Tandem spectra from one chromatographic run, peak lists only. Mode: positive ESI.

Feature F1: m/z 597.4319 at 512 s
peaks = [(94.0702, 5), (99.0780, 5), (108.0845, 5), (115.0750, 11), (130.0955, 5), (133.0950, 6), (170.1187, 9), (184.0981, 5), (215.1600, 6), (255.1209, 5), (260.2379, 9), (276.1659, 6), (282.2809, 12), (283.2653, 4), (295.1656, 11), (296.2589, 9), (317.1730, 38), (318.1733, 8), (324.2766, 5), (331.1915, 5), (332.9935, 4), (342.3431, 5), (343.3376, 5), (345.3519, 4), (357.2857, 5), (423.3186, 5), (432.2947, 6), (472.8008, 6), (542.5032, 5), (562.5302, 4), (579.5405, 11), (579.5820, 8), (595.3835, 9), (595.4603, 14), (595.5261, 5), (597.4343, 100)]

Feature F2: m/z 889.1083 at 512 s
peaks = [(108.0875, 8), (121.0801, 10), (133.0869, 21), (158.1102, 7), (165.0975, 8), (175.1436, 7), (178.1664, 8), (234.1928, 8), (247.0957, 7), (256.1652, 7), (273.1908, 8), (283.1534, 7), (284.1976, 8), (291.2017, 7), (292.0694, 8), (370.3488, 9), (396.0205, 7), (413.3329, 8), (421.2324, 8), (505.6845, 9), (582.4031, 7), (616.3884, 8), (732.5576, 8), (737.4998, 12), (785.1761, 8), (810.5187, 9), (816.0549, 9), (835.6602, 9), (885.6130, 38), (885.7741, 7), (886.0997, 7), (886.5739, 14), (886.6204, 12), (886.6826, 11), (887.5258, 8), (889.1112, 100)]

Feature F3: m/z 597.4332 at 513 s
peaks = [(81.0708, 4), (89.0590, 4), (97.0679, 4), (113.0595, 4), (125.1354, 4), (131.0835, 6), (173.0778, 4), (176.1413, 5), (181.0374, 4), (181.0940, 4), (241.1917, 5), (261.1909, 4), (261.2245, 4), (265.1585, 4), (280.2672, 4), (282.2823, 7), (283.2854, 8), (289.2518, 5), (296.2530, 4), (317.1745, 34), (325.2961, 4), (340.2915, 6), (343.3353, 16), (345.2040, 5), (362.2872, 4), (539.0317, 4), (542.4911, 5), (560.5062, 5), (561.5109, 9), (579.4916, 4), (580.5145, 4), (594.4070, 6), (594.4841, 5), (595.4487, 17), (595.5299, 11), (597.4349, 100)]

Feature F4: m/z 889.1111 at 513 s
peaks = [(101.0970, 10), (117.0734, 9), (137.1347, 10), (167.0752, 11), (175.1271, 17), (181.0979, 12), (205.0795, 9), (221.1806, 11), (233.1621, 10), (233.1846, 13), (240.9328, 10), (263.1504, 15), (282.0186, 12), (321.2154, 10), (329.0690, 12), (353.7358, 12), (367.2053, 9), (408.3173, 12), (442.3088, 10), (521.3829, 12), (558.3101, 10), (703.8691, 12), (719.9429, 11), (721.5043, 10), (787.4653, 9), (792.9460, 12), (839.5848, 10), (848.1295, 11), (869.5731, 13), (885.0736, 14), (885.5405, 12), (885.6277, 46), (885.6882, 9), (886.6104, 50), (887.6095, 39), (889.1083, 100)]

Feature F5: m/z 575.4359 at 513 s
peaks = [(87.0460, 4), (107.0836, 4), (117.0950, 4), (133.0807, 4), (151.0688, 4), (161.0226, 4), (163.0768, 4), (175.1313, 4), (189.1633, 4), (192.0782, 5), (218.0377, 3), (255.2255, 5), (256.2018, 4), (260.2307, 4), (280.2655, 4), (281.2992, 8), (291.2133, 4), (297.2923, 4), (317.1707, 100), (318.1781, 10), (319.1870, 32), (320.1930, 10), (345.2053, 4), (355.3364, 4), (380.3168, 4), (391.3162, 5), (519.4085, 7), (550.3591, 4), (559.4490, 6), (572.4171, 6), (572.4699, 18), (573.0659, 4), (573.2752, 4), (573.4122, 98), (573.4869, 15), (575.4334, 85)]

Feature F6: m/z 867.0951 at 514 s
peaks = [(101.0967, 5), (115.0648, 6), (117.0890, 6), (146.1133, 5), (175.1318, 13), (177.1149, 5), (200.0796, 4), (209.1543, 5), (219.1661, 6), (283.0153, 4), (284.8125, 5), (347.2162, 6), (390.3214, 6), (426.3050, 5), (441.3094, 5), (473.1767, 6), (483.3371, 5), (543.4039, 6), (545.3990, 6), (621.4789, 5), (633.4291, 4), (650.4908, 5), (680.8590, 5), (810.8116, 5), (834.4315, 5), (848.6349, 5), (862.6010, 5), (862.9164, 8), (863.5391, 6), (863.6416, 39), (864.1430, 5), (864.2275, 7), (864.6058, 13), (864.6552, 25), (865.2953, 5), (867.0939, 100)]

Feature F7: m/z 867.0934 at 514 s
peaks = [(117.0902, 9), (131.0850, 5), (159.1069, 6), (163.8996, 5), (190.1406, 5), (227.1497, 5), (233.1753, 8), (263.2642, 7), (291.2233, 5), (295.7073, 5), (303.0659, 5), (451.3634, 5), (487.3629, 5), (512.2806, 6), (516.3955, 5), (547.0497, 6), (547.3283, 5), (577.3393, 5), (590.5491, 7), (665.4387, 5), (679.9819, 6), (689.0035, 6), (690.4478, 6), (757.5029, 6), (788.5602, 5), (814.0705, 6), (853.6605, 5), (860.5109, 6), (863.0584, 6), (863.5543, 8), (863.6465, 31), (864.0762, 7), (864.5974, 10), (864.6522, 19), (865.5861, 19), (867.0922, 100)]

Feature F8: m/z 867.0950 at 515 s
peaks = [(117.0917, 9), (118.0888, 4), (161.1208, 5), (163.1114, 4), (168.1281, 6), (173.1153, 4), (229.1557, 4), (233.1888, 6), (263.1938, 5), (267.1574, 5), (293.2104, 4), (302.2171, 4), (331.2122, 6), (333.1725, 5), (436.3875, 5), (451.2513, 4), (535.4072, 4), (601.4529, 4), (617.3173, 4), (680.4556, 4), (681.4500, 4), (723.4731, 4), (768.5709, 4), (809.3635, 5), (830.0922, 4), (842.9193, 5), (863.0259, 4), (863.5232, 6), (863.6105, 15), (863.6541, 23), (863.7489, 5), (864.1202, 5), (864.6306, 18), (865.1220, 8), (865.5695, 21), (867.0956, 100)]

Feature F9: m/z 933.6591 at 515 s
peaks = [(99.0804, 3), (148.1192, 3), (177.0904, 3), (187.0245, 4), (213.1046, 3), (230.9873, 3), (234.1696, 3), (267.0294, 3), (273.1153, 3), (281.1797, 4), (310.1962, 4), (315.2277, 4), (395.1949, 3), (411.2627, 3), (425.2666, 3), (436.3413, 3), (443.3496, 4), (549.2629, 4), (549.3621, 3), (571.4058, 3), (577.4416, 4), (742.5073, 3), (750.6318, 3), (761.5576, 3), (763.5120, 3), (845.1271, 3), (846.0767, 3), (851.5978, 3), (853.5800, 4), (867.6068, 3), (929.6870, 3), (930.6870, 4), (931.1132, 6), (931.6140, 9), (932.1176, 4), (933.6480, 100)]

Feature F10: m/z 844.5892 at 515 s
peaks = [(101.1005, 11), (134.0703, 13), (157.1194, 15), (158.1340, 12), (166.1292, 21), (175.1369, 17), (176.1373, 14), (207.1007, 14), (242.1138, 13), (244.1488, 11), (246.1560, 15), (257.2563, 10), (262.1927, 10), (284.0057, 10), (291.2172, 21), (311.2398, 12), (317.1788, 10), (331.2344, 13), (343.1722, 15), (389.2579, 10), (431.2814, 16), (435.0059, 11), (458.8402, 12), (464.2241, 15), (519.2118, 10), (531.1199, 18), (573.3378, 12), (610.3583, 10), (657.4460, 10), (812.9371, 11), (840.6507, 11), (841.5150, 26), (841.5876, 20), (841.6592, 11), (842.6017, 11), (844.5895, 100)]

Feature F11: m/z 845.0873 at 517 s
peaks = [(101.0947, 6), (108.0853, 4), (117.0938, 6), (134.0683, 4), (171.1252, 5), (175.1346, 10), (204.1590, 5), (253.2200, 4), (255.2018, 6), (262.1755, 4), (293.2188, 4), (295.6995, 6), (313.7320, 7), (339.1407, 4), (404.2446, 4), (434.2986, 4), (465.2752, 6), (517.2766, 7), (531.3842, 4), (559.3629, 5), (576.4386, 5), (596.3640, 4), (622.4337, 4), (711.4465, 4), (719.1508, 4), (808.0087, 5), (837.7857, 4), (841.5797, 15), (841.6480, 6), (841.7925, 4), (842.1572, 5), (842.5403, 13), (842.5941, 17), (843.0867, 6), (843.5767, 29), (845.0794, 100)]

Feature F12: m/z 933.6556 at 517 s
peaks = [(157.1012, 4), (175.1135, 4), (193.0877, 10), (228.1582, 7), (235.1611, 5), (241.1722, 4), (249.1735, 6), (265.1974, 4), (278.0509, 4), (338.2843, 6), (435.2396, 7), (463.2801, 7), (487.3319, 5), (489.3468, 4), (562.0389, 6), (575.3427, 4), (575.4422, 4), (579.3733, 6), (583.4059, 7), (589.4429, 5), (625.4173, 4), (631.3642, 4), (655.3784, 5), (663.4707, 5), (679.5086, 5), (749.4589, 5), (752.9960, 5), (765.5323, 5), (811.5133, 4), (929.5708, 6), (929.6698, 6), (929.7045, 11), (930.6323, 8), (931.6604, 6), (931.7087, 13), (933.6433, 100)]

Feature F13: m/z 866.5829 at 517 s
peaks = [(83.0864, 5), (108.0864, 6), (117.0910, 8), (127.1141, 6), (157.1260, 5), (186.1254, 6), (207.1055, 4), (215.0911, 4), (227.2047, 15), (241.1631, 4), (251.1261, 5), (309.2857, 5), (313.7270, 5), (321.0383, 5), (322.2284, 6), (336.1786, 5), (387.2355, 7), (445.3036, 5), (472.2904, 4), (505.3349, 5), (622.4097, 5), (684.9372, 6), (700.4634, 5), (745.5214, 7), (818.3700, 5), (833.8684, 5), (851.6484, 5), (858.2411, 6), (862.6066, 7), (863.2347, 10), (863.5762, 11), (863.6208, 8), (863.8630, 11), (864.1396, 7), (864.6688, 9), (866.5914, 100)]

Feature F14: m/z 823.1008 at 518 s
peaks = [(101.0607, 6), (108.0862, 10), (117.0884, 17), (138.1091, 6), (155.1111, 4), (157.1244, 10), (217.1060, 6), (224.1667, 6), (233.1764, 16), (261.1306, 4), (262.1969, 4), (273.2050, 5), (311.1837, 4), (320.2375, 8), (322.7066, 6), (368.2623, 6), (377.9116, 5), (378.2760, 7), (409.7667, 6), (483.3829, 5), (505.3736, 5), (519.3693, 6), (550.3569, 5), (657.4808, 5), (711.3903, 5), (738.9891, 6), (763.3842, 5), (772.1776, 6), (774.3678, 5), (819.5382, 14), (819.6155, 100), (820.6254, 41), (820.7225, 7), (821.4861, 6), (821.5522, 12), (821.6004, 13)]

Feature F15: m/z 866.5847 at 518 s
peaks = [(81.0322, 7), (113.0757, 5), (117.0913, 7), (163.1410, 6), (204.1616, 5), (219.1348, 5), (227.1977, 19), (228.2070, 6), (237.1548, 6), (255.1584, 5), (256.1091, 5), (271.0939, 5), (291.2214, 7), (359.2878, 7), (360.2514, 6), (369.2094, 6), (409.3553, 6), (424.3562, 5), (434.3418, 6), (485.8382, 5), (557.8729, 5), (579.3447, 6), (681.5884, 6), (701.5157, 6), (738.5132, 8), (787.1307, 7), (791.4871, 7), (802.4632, 6), (862.5811, 8), (862.6497, 12), (863.0869, 6), (863.5308, 7), (863.6148, 11), (864.1183, 10), (864.6106, 21), (866.5947, 100)]

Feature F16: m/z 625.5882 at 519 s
peaks = [(227.9265, 2), (243.9416, 2), (245.9364, 5), (246.9221, 3), (247.9340, 2), (248.9163, 2), (282.2805, 3), (289.9417, 2), (311.9481, 3), (331.9557, 3), (351.9604, 3), (393.9699, 6), (413.9763, 4), (455.9890, 3), (475.9916, 3), (477.9909, 4), (540.0039, 12), (558.0193, 4), (622.0290, 100), (623.0329, 27), (624.0358, 5)]

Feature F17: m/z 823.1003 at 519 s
peaks = [(99.0801, 31), (101.0958, 14), (117.0902, 31), (133.0906, 10), (175.1298, 21), (179.0715, 10), (195.1496, 10), (204.1545, 20), (233.1768, 33), (244.1740, 9), (262.1838, 12), (291.2309, 10), (291.7165, 15), (300.2279, 11), (309.2258, 12), (313.2829, 14), (320.2314, 9), (349.2598, 11), (399.3170, 8), (425.3108, 9), (465.2879, 9), (483.3611, 9), (487.3613, 9), (493.6518, 9), (526.2230, 9), (527.3292, 9), (528.3584, 9), (565.4335, 8), (587.2905, 9), (621.4099, 10), (650.3660, 9), (658.4685, 12), (756.3350, 10), (819.5186, 18), (819.6129, 100), (820.6238, 61)]

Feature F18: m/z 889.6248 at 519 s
peaks = [(137.0341, 3), (167.0894, 3), (193.1193, 4), (228.2062, 5), (242.0691, 4), (279.2260, 4), (319.1700, 4), (449.2937, 4), (535.3665, 4), (541.4602, 3), (585.3752, 4), (603.4169, 3), (616.9176, 4), (640.4733, 3), (647.3826, 4), (736.4938, 5), (777.5424, 4), (791.3994, 5), (793.5492, 3), (832.8981, 3), (872.9594, 4), (885.5256, 4), (885.5601, 6), (885.6727, 9), (886.4907, 3), (886.6213, 5), (886.6801, 6), (887.1539, 4), (887.5038, 5), (887.5389, 5), (887.5807, 5), (887.6531, 10), (887.7228, 4), (887.8492, 4), (888.0096, 4), (889.6148, 100)]

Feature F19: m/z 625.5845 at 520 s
peaks = [(243.9399, 2), (245.9385, 3), (247.9327, 3), (282.2768, 2), (393.9687, 4), (455.9856, 2), (475.9933, 2), (477.9917, 3), (540.0048, 10), (541.0107, 2), (558.0156, 3), (622.0288, 100), (623.0316, 29), (624.0333, 4)]

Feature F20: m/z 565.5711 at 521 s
peaks = [(81.0300, 9), (111.0812, 9), (117.0886, 15), (123.0818, 8), (124.0452, 9), (175.1260, 10), (181.1260, 9), (243.1573, 12), (247.8340, 13), (275.1600, 10), (281.2773, 10), (281.3072, 12), (282.2797, 100), (283.2813, 35), (289.2478, 10), (295.2201, 9), (299.3037, 27), (302.7127, 13), (309.3264, 10), (310.3116, 62), (311.3144, 16), (313.1914, 10), (327.2021, 12), (327.3381, 22), (335.1519, 9), (447.2904, 10), (525.3399, 9), (547.3928, 9), (548.0976, 12), (554.8743, 14), (562.5129, 13), (563.3613, 19), (563.4150, 18), (563.4871, 14), (563.5632, 10), (565.5705, 85)]

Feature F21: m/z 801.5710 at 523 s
peaks = [(82.0383, 2), (113.0767, 2), (121.0656, 2), (175.1389, 2), (184.0717, 4), (186.1239, 2), (188.1297, 2), (189.9952, 2), (193.0051, 2), (220.1741, 3), (222.1633, 2), (224.1717, 2), (233.1823, 2), (237.1239, 2), (238.1463, 2), (303.1818, 2), (318.1845, 2), (323.1466, 2), (348.2811, 2), (461.2782, 2), (467.2249, 2), (475.3385, 2), (503.3878, 2), (588.8957, 2), (601.4035, 2), (612.9365, 2), (636.4664, 2), (746.8190, 2), (757.1704, 2), (780.3959, 2), (797.5202, 5), (797.6132, 4), (798.5051, 3), (798.6018, 4), (799.5583, 8), (801.5679, 100)]

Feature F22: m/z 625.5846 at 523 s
peaks = [(185.9500, 2), (245.9365, 6), (246.9195, 2), (247.9320, 3), (269.9374, 2), (280.2629, 3), (287.9503, 5), (289.9408, 3), (331.9533, 4), (393.9686, 3), (413.9794, 3), (455.9870, 4), (475.9958, 3), (477.9930, 4), (540.0044, 12), (541.0093, 4), (558.0179, 4), (607.5742, 2), (622.0301, 100), (623.0323, 27), (624.0310, 4)]

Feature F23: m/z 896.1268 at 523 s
peaks = [(101.0925, 7), (155.0677, 7), (155.1103, 8), (209.1120, 8), (244.1493, 7), (282.2014, 7), (283.1584, 8), (284.2196, 12), (289.1393, 8), (331.2096, 10), (399.9328, 7), (417.2871, 13), (427.1940, 9), (429.2984, 8), (433.2681, 9), (480.4140, 8), (491.6787, 11), (514.3632, 9), (542.4377, 9), (597.4177, 10), (599.4680, 8), (601.5707, 9), (609.3688, 9), (689.3049, 8), (780.8521, 8), (818.3028, 7), (836.9534, 9), (849.1978, 11), (851.5826, 10), (865.6240, 10), (891.6646, 8), (892.6728, 26), (893.1267, 11), (893.6458, 40), (894.6203, 15), (896.1139, 100)]

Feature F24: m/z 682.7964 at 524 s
peaks = [(87.0439, 74), (99.0277, 43), (101.0955, 43), (167.1240, 62), (169.1217, 52), (233.1725, 89), (250.1465, 62), (263.1857, 46), (285.8790, 49), (291.2157, 58), (311.2897, 77), (317.2059, 43), (354.3335, 51), (372.2418, 43), (375.2340, 55), (387.2493, 51), (411.3555, 62), (413.3896, 45), (453.2435, 51), (467.3329, 88), (529.3797, 42), (567.3499, 60), (605.8628, 68), (629.7519, 49), (633.0551, 51), (666.5415, 49), (679.4449, 100), (679.5110, 55), (679.9398, 45), (680.2085, 49), (680.4528, 52), (680.5130, 97), (681.1414, 58)]

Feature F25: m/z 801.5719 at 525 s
peaks = [(95.0478, 2), (101.0961, 2), (175.1370, 3), (177.1094, 2), (184.0714, 2), (195.1539, 3), (227.1977, 2), (261.1494, 3), (266.9322, 2), (333.1137, 2), (407.9666, 2), (420.9856, 2), (421.3448, 2), (425.4087, 2), (428.2982, 3), (487.3542, 2), (543.3474, 2), (601.4057, 2), (617.4561, 4), (627.4644, 2), (631.4859, 3), (635.4670, 5), (636.4710, 3), (720.4817, 3), (742.4767, 3), (746.1710, 2), (746.5349, 3), (795.5345, 4), (797.5739, 4), (797.6118, 4), (798.5797, 3), (799.4354, 2), (799.5278, 2), (799.5578, 3), (799.5953, 5), (801.5684, 100)]

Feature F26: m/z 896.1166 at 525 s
peaks = [(87.0457, 8), (99.0815, 9), (133.1028, 7), (146.1096, 7), (157.1189, 16), (158.0728, 6), (175.1349, 7), (204.1561, 6), (216.0894, 7), (255.1848, 8), (311.1765, 6), (321.2390, 6), (428.3632, 7), (429.3154, 7), (503.4163, 6), (505.3255, 11), (514.3515, 9), (561.4158, 9), (572.4010, 7), (597.4086, 11), (609.4097, 6), (617.7101, 7), (659.4656, 7), (663.4475, 8), (697.8006, 7), (816.0416, 8), (888.7113, 6), (889.0722, 7), (892.6936, 7), (893.1588, 10), (893.6442, 18), (893.6838, 15), (894.1168, 10), (894.5049, 7), (894.5528, 11), (896.1200, 100)]

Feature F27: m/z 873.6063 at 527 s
peaks = [(85.0282, 5), (109.1041, 5), (113.0599, 4), (117.0898, 4), (119.0880, 6), (155.0801, 4), (157.1166, 7), (166.1211, 4), (180.1096, 5), (217.1426, 5), (267.1796, 5), (279.1792, 5), (291.2072, 5), (317.2094, 4), (330.2205, 4), (363.1398, 4), (389.2556, 5), (429.2773, 4), (429.8268, 5), (507.3466, 4), (545.3875, 7), (554.3746, 4), (575.4236, 4), (709.0146, 5), (793.5521, 4), (798.0832, 4), (812.0173, 5), (837.5757, 4), (869.4487, 4), (869.5903, 4), (869.6980, 4), (870.6008, 5), (870.6448, 4), (871.1428, 6), (871.6130, 10), (873.6007, 100)]

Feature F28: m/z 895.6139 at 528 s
peaks = [(153.0884, 4), (157.0891, 4), (256.9647, 4), (259.1621, 5), (267.1739, 4), (283.2622, 6), (293.0502, 4), (302.2047, 4), (307.0632, 4), (307.2546, 4), (333.9995, 4), (372.0843, 4), (389.2488, 4), (407.3528, 4), (476.3310, 5), (498.3532, 5), (502.3354, 5), (503.0213, 4), (529.4608, 4), (557.3862, 5), (600.3802, 4), (712.8513, 5), (733.4863, 4), (803.5173, 4), (814.9911, 4), (837.6166, 4), (844.1243, 5), (849.4573, 5), (891.6261, 4), (891.6779, 9), (891.7807, 4), (892.6960, 5), (893.1422, 10), (893.6052, 7), (893.6469, 12), (895.6184, 100)]

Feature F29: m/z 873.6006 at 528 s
peaks = [(104.1094, 2), (108.0817, 2), (110.0733, 3), (115.0760, 4), (117.0922, 4), (121.1035, 2), (125.0671, 3), (157.1256, 3), (204.1540, 2), (273.2254, 3), (284.7099, 3), (320.2354, 2), (351.2168, 3), (360.2884, 3), (378.2802, 2), (459.2997, 3), (485.3706, 2), (501.3333, 3), (545.4146, 2), (614.9653, 2), (658.4861, 2), (706.5514, 3), (825.2637, 3), (853.6337, 2), (865.1777, 2), (867.3560, 2), (869.6300, 4), (869.6735, 4), (870.5078, 3), (870.6450, 11), (871.0701, 3), (871.1216, 7), (871.5023, 2), (871.5956, 6), (871.6292, 7), (873.6015, 100)]

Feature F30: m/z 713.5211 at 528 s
peaks = [(111.0811, 3), (115.0743, 6), (131.0852, 5), (139.0754, 3), (149.0933, 3), (195.1250, 3), (229.0989, 3), (247.2131, 4), (261.1073, 3), (280.1915, 3), (282.7026, 3), (300.2239, 3), (310.3065, 4), (367.7206, 3), (421.9603, 4), (427.2848, 3), (450.2157, 3), (490.3398, 4), (513.3341, 5), (545.4184, 3), (555.3900, 4), (560.3489, 3), (585.3818, 4), (608.4604, 3), (663.2730, 3), (664.4734, 3), (675.4806, 4), (676.6233, 3), (709.5825, 3), (710.3286, 3), (710.4628, 5), (710.5317, 5), (710.5940, 6), (711.4662, 4), (711.5296, 9), (713.5186, 100)]
